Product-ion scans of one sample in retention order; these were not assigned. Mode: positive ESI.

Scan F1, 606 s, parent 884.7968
Mz 587.5017 Int 1000
Mz 599.5008 Int 646
Mz 867.7412 Int 625
Mz 589.5174 Int 623
Mz 585.4864 Int 375
Mz 597.4879 Int 290
Mz 601.5169 Int 167
Mz 603.5342 Int 94
Mz 625.5175 Int 92
Mz 561.4864 Int 88

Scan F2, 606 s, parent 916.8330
Mz 916.8270 Int 1000
Mz 88.1134 Int 553
Mz 603.5312 Int 117
Mz 601.5162 Int 50
Mz 899.7650 Int 17

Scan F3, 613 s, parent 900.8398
Mz 601.5123 Int 1000
Mz 883.7659 Int 973
Mz 603.5270 Int 908
Mz 602.5231 Int 829
Mz 600.5079 Int 790
Mz 605.5423 Int 346
Mz 604.5396 Int 318
Mz 599.5043 Int 286
Mz 627.5286 Int 185
Mz 577.5120 Int 151

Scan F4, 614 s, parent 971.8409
Mz 88.1129 Int 1000
Mz 903.7442 Int 561
Mz 102.1291 Int 483
Mz 846.5395 Int 281
Mz 89.1163 Int 212
Mz 116.1451 Int 209
Mz 866.8279 Int 157
Mz 622.2930 Int 96
Mz 906.6421 Int 78
Mz 927.7464 Int 66

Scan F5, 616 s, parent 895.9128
Mz 88.1132 Int 1000
Mz 89.1163 Int 256
Mz 827.7083 Int 190
Mz 578.5199 Int 118
Mz 579.5227 Int 78
Mz 892.9542 Int 51
Mz 116.1424 Int 50
Mz 853.7288 Int 49
Mz 580.5269 Int 36
Mz 878.7193 Int 35

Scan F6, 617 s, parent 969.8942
Mz 88.1133 Int 1000
Mz 89.1166 Int 95
Mz 952.6877 Int 49
Mz 578.5214 Int 45

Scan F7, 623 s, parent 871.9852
Mz 572.5701 Int 1000
Mz 854.7432 Int 723
Mz 784.5902 Int 645
Mz 600.6149 Int 585
Mz 854.7040 Int 523
Mz 854.8161 Int 523
Mz 784.5680 Int 502
Mz 574.5870 Int 491
Mz 573.4932 Int 490
Mz 577.5093 Int 430

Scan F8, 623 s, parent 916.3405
Mz 916.3351 Int 1000
Mz 611.8766 Int 786
Mz 612.8834 Int 722
Mz 613.8895 Int 353
Mz 610.8710 Int 107
Mz 614.8930 Int 44

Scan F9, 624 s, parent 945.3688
Mz 88.1136 Int 1000
Mz 945.3746 Int 682
Mz 89.1165 Int 76

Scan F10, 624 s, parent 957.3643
Mz 957.3648 Int 1000
Mz 74.0985 Int 130
Mz 100.1127 Int 66
Mz 673.5295 Int 42
Mz 59.0643 Int 40
Mz 603.5389 Int 33
Mz 88.1136 Int 22
Mz 603.5134 Int 21

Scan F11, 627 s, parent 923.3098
Mz 923.3029 Int 1000
Mz 601.5161 Int 57
Mz 577.5143 Int 43
Mz 603.5308 Int 43
Mz 599.5040 Int 27
Mz 627.5273 Int 21
Mz 605.5496 Int 17
Mz 578.5008 Int 16
Mz 634.8604 Int 13
Mz 906.7553 Int 13

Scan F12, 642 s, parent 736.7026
Mz 88.1135 Int 1000
Mz 701.5752 Int 632
Mz 431.2840 Int 215
Mz 179.0013 Int 197
Mz 369.3519 Int 190
Mz 683.5769 Int 124
Mz 719.7204 Int 117
Mz 685.5356 Int 76
Mz 719.5768 Int 72
Mz 88.0763 Int 69

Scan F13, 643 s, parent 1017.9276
Mz 1017.9311 Int 1000
Mz 369.3512 Int 354
Mz 959.8160 Int 28
Mz 935.7925 Int 20
Mz 957.7493 Int 15
Mz 649.5851 Int 14
Mz 102.1279 Int 13
Mz 858.7659 Int 13
Mz 959.7612 Int 12
Mz 737.7036 Int 11

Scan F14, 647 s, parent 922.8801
Mz 922.8735 Int 1000
Mz 88.1138 Int 127
Mz 606.5540 Int 29
Mz 577.5149 Int 29
Mz 579.5141 Int 23
Mz 625.5166 Int 23
Mz 601.5211 Int 22
Mz 578.5222 Int 20
Mz 623.4907 Int 19
Mz 857.7015 Int 18

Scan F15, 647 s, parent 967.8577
Mz 909.7860 Int 1000
Mz 967.8441 Int 641
Mz 885.7790 Int 153
Mz 950.8315 Int 38
Mz 600.5135 Int 30

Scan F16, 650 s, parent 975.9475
Mz 88.1140 Int 1000
Mz 874.7668 Int 331
Mz 695.5784 Int 133
Mz 874.8022 Int 124
Mz 89.1178 Int 86
Mz 579.5338 Int 54
Mz 127.0872 Int 50
Mz 873.7865 Int 50

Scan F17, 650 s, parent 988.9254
Mz 988.9205 Int 1000
Mz 102.1291 Int 203
Mz 872.7905 Int 75
Mz 953.8167 Int 61
Mz 88.1145 Int 37
Mz 971.8294 Int 37
Mz 971.7282 Int 28
Mz 871.7538 Int 23
Mz 648.5091 Int 20
Mz 643.5961 Int 15

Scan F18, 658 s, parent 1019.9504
Mz 1019.9456 Int 1000
Mz 369.3527 Int 318
Mz 937.8178 Int 243
Mz 737.6892 Int 33
Mz 731.6536 Int 10

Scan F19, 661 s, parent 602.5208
Mz 602.5154 Int 1000
Mz 88.1131 Int 540
Mz 252.2684 Int 53
Mz 217.1254 Int 23

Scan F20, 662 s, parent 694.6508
Mz 579.5319 Int 1000
Mz 369.3508 Int 232
Mz 694.6427 Int 170
Mz 397.3810 Int 78

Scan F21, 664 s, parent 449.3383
Mz 449.3372 Int 1000
Mz 59.0635 Int 479
Mz 102.1305 Int 94
Mz 366.2129 Int 76
Mz 88.1152 Int 61
Mz 320.2023 Int 50
Mz 366.2551 Int 27
Mz 348.2310 Int 26
Mz 89.1128 Int 20
Mz 84.0842 Int 19

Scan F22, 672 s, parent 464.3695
Mz 464.3748 Int 1000
Mz 74.0980 Int 812
Mz 88.1139 Int 107
Mz 343.0110 Int 86
Mz 381.2155 Int 59
Mz 377.2499 Int 57
Mz 280.1281 Int 51
Mz 429.0868 Int 48
Mz 446.3904 Int 45
Mz 381.2869 Int 41

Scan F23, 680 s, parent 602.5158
Mz 602.5147 Int 1000
Mz 88.1132 Int 580
Mz 88.0770 Int 18

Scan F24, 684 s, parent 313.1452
Mz 149.0231 Int 1000
Mz 91.0555 Int 673
Mz 313.1444 Int 284
Mz 205.0860 Int 221
Mz 269.0338 Int 170
Mz 105.0292 Int 130
Mz 239.0730 Int 67
Mz 187.0337 Int 58
Mz 226.9865 Int 47
Mz 121.0277 Int 31

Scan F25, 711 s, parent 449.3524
Mz 59.0632 Int 1000
Mz 102.1290 Int 51
Mz 389.2044 Int 49
Mz 88.1134 Int 48
Mz 344.9835 Int 43
Mz 366.1926 Int 31

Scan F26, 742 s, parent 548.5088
Mz 475.4139 Int 1000
Mz 548.5038 Int 887
Mz 419.3521 Int 854
Mz 149.0592 Int 370
Mz 167.0709 Int 208
Mz 107.0493 Int 173
Mz 531.4758 Int 153
Mz 163.1108 Int 67
Mz 102.1285 Int 41
Mz 88.1129 Int 36

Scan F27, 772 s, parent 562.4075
Mz 562.4009 Int 1000
Mz 88.1134 Int 270
Mz 482.4101 Int 23
Mz 465.3814 Int 17
Mz 413.2655 Int 11
Mz 102.1292 Int 11

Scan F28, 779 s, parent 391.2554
Mz 149.0235 Int 1000
Mz 167.0341 Int 118
Mz 279.1594 Int 70

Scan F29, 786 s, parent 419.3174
Mz 419.3122 Int 1000
Mz 149.0232 Int 777
Mz 88.1134 Int 130
Mz 71.0877 Int 113
Mz 293.1758 Int 108
Mz 275.1615 Int 108
Mz 358.9592 Int 86
Mz 85.1020 Int 73
Mz 127.1463 Int 67
Mz 167.0339 Int 66

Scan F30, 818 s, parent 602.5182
Mz 602.5184 Int 1000
Mz 88.1134 Int 465
Mz 525.2233 Int 30
Mz 413.2710 Int 16

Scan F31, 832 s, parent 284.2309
Mz 88.1133 Int 1000
Mz 284.2330 Int 740
Mz 201.1593 Int 139
Mz 199.1815 Int 119
Mz 159.1495 Int 93
Mz 197.1292 Int 82
Mz 143.1542 Int 65
Mz 242.1496 Int 64
Mz 183.1141 Int 57
Mz 267.1785 Int 57

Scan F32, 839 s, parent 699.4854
Mz 699.4920 Int 1000
Mz 601.5168 Int 252
Mz 579.5361 Int 196
Mz 639.1663 Int 38
Mz 447.2480 Int 10

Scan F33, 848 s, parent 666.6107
Mz 369.3519 Int 1000
Mz 666.6174 Int 416
Mz 631.5317 Int 37

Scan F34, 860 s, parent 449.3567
Mz 59.0633 Int 1000
Mz 366.1706 Int 32

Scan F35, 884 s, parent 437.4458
Mz 88.1134 Int 1000
Mz 437.4464 Int 686
Mz 392.2892 Int 537
Mz 149.0230 Int 333
Mz 150.0272 Int 199
Mz 377.2474 Int 174
Mz 350.3424 Int 153
Mz 377.1994 Int 116
Mz 350.2134 Int 94
Mz 420.3186 Int 81

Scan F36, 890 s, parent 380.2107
Mz 102.1291 Int 1000
Mz 380.2150 Int 907
Mz 279.0945 Int 621
Mz 88.1126 Int 168
Mz 251.0497 Int 133
Mz 259.9377 Int 82
Mz 319.8795 Int 81
Mz 201.0441 Int 72
Mz 363.2985 Int 70
Mz 338.9802 Int 55

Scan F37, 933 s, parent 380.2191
Mz 102.1281 Int 1000
Mz 380.2174 Int 877
Mz 279.0923 Int 726
Mz 88.1138 Int 188
Mz 319.8815 Int 87
Mz 201.0454 Int 65
Mz 251.0450 Int 60
Mz 259.9375 Int 57
Mz 319.9974 Int 52
Mz 301.8792 Int 48

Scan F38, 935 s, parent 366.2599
Mz 279.0935 Int 1000
Mz 88.1133 Int 618
Mz 366.2617 Int 182
Mz 201.0468 Int 96
Mz 223.1073 Int 42
Mz 331.2508 Int 39

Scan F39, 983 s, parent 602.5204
Mz 602.5151 Int 1000
Mz 88.1132 Int 410
Mz 525.2146 Int 17

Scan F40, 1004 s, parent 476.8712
Mz 398.8412 Int 1000
Mz 459.2817 Int 966
Mz 88.1154 Int 940
Mz 345.0930 Int 930
Mz 128.9526 Int 114

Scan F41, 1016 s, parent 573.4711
Mz 573.4634 Int 1000
Mz 59.0634 Int 216
Mz 513.1748 Int 33
Mz 183.1131 Int 23
Mz 556.4049 Int 23
Mz 515.3237 Int 22
Mz 513.2217 Int 22
Mz 415.2825 Int 20
Mz 384.3239 Int 19
Mz 356.2860 Int 18

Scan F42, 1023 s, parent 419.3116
Mz 419.3152 Int 1000
Mz 149.0227 Int 777
Mz 71.0879 Int 133
Mz 358.9532 Int 132
Mz 88.1137 Int 120
Mz 275.1615 Int 113
Mz 293.1727 Int 111
Mz 85.1019 Int 101
Mz 336.2311 Int 85
Mz 336.1932 Int 79

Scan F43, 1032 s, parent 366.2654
Mz 279.0936 Int 1000
Mz 88.1130 Int 598
Mz 366.2627 Int 212
Mz 201.0460 Int 111
Mz 331.2511 Int 41

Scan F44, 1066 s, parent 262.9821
Mz 262.9816 Int 1000
Mz 104.9930 Int 392
Mz 143.0557 Int 152
Mz 203.1116 Int 143
Mz 101.0085 Int 94
Mz 203.0770 Int 80
Mz 83.0000 Int 69
Mz 101.9501 Int 53
Mz 180.9791 Int 53
Mz 143.0195 Int 52

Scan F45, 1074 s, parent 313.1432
Mz 91.0541 Int 1000
Mz 149.0234 Int 996
Mz 313.1414 Int 825
Mz 205.0865 Int 246
Mz 105.0286 Int 68
Mz 164.9216 Int 62
Mz 65.0401 Int 52

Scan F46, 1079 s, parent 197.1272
Mz 197.1260 Int 1000
Mz 155.0832 Int 558
Mz 113.0353 Int 535
Mz 155.9696 Int 122
Mz 155.1141 Int 98
Mz 136.9366 Int 92
Mz 114.0998 Int 84
Mz 113.0694 Int 83
Mz 137.0712 Int 69
Mz 95.0596 Int 57

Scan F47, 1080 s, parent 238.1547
Mz 238.1535 Int 1000
Mz 88.1133 Int 554
Mz 136.9250 Int 339
Mz 196.1432 Int 338
Mz 84.0817 Int 266
Mz 196.1059 Int 237
Mz 137.0331 Int 223
Mz 196.9088 Int 208
Mz 154.0989 Int 157
Mz 98.9760 Int 137

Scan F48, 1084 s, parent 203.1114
Mz 82.9984 Int 1000
Mz 143.0532 Int 777
Mz 101.0085 Int 752
Mz 203.1114 Int 451
Mz 143.0197 Int 282
Mz 173.1069 Int 85
Mz 161.9681 Int 82
Mz 185.0430 Int 66
Mz 98.9639 Int 48
Mz 170.1079 Int 42

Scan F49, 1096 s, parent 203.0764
Mz 82.9990 Int 1000
Mz 143.0552 Int 854
Mz 101.0090 Int 714
Mz 143.0182 Int 167
Mz 203.0760 Int 78
Mz 111.0051 Int 46
Mz 161.9648 Int 36
Mz 128.9536 Int 34

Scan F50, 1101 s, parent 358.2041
Mz 341.0920 Int 1000
Mz 256.9634 Int 289
Mz 358.2014 Int 106
Mz 229.0401 Int 46
Mz 152.0603 Int 37
Mz 297.9886 Int 35
Mz 313.1435 Int 33

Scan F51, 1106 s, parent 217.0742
Mz 98.9758 Int 1000
Mz 157.0168 Int 536
Mz 158.0110 Int 217
Mz 217.0755 Int 73
Mz 156.9264 Int 62
Mz 54.9879 Int 61
Mz 99.0068 Int 51
Mz 175.9869 Int 51
Mz 155.0759 Int 42
Mz 200.1349 Int 32

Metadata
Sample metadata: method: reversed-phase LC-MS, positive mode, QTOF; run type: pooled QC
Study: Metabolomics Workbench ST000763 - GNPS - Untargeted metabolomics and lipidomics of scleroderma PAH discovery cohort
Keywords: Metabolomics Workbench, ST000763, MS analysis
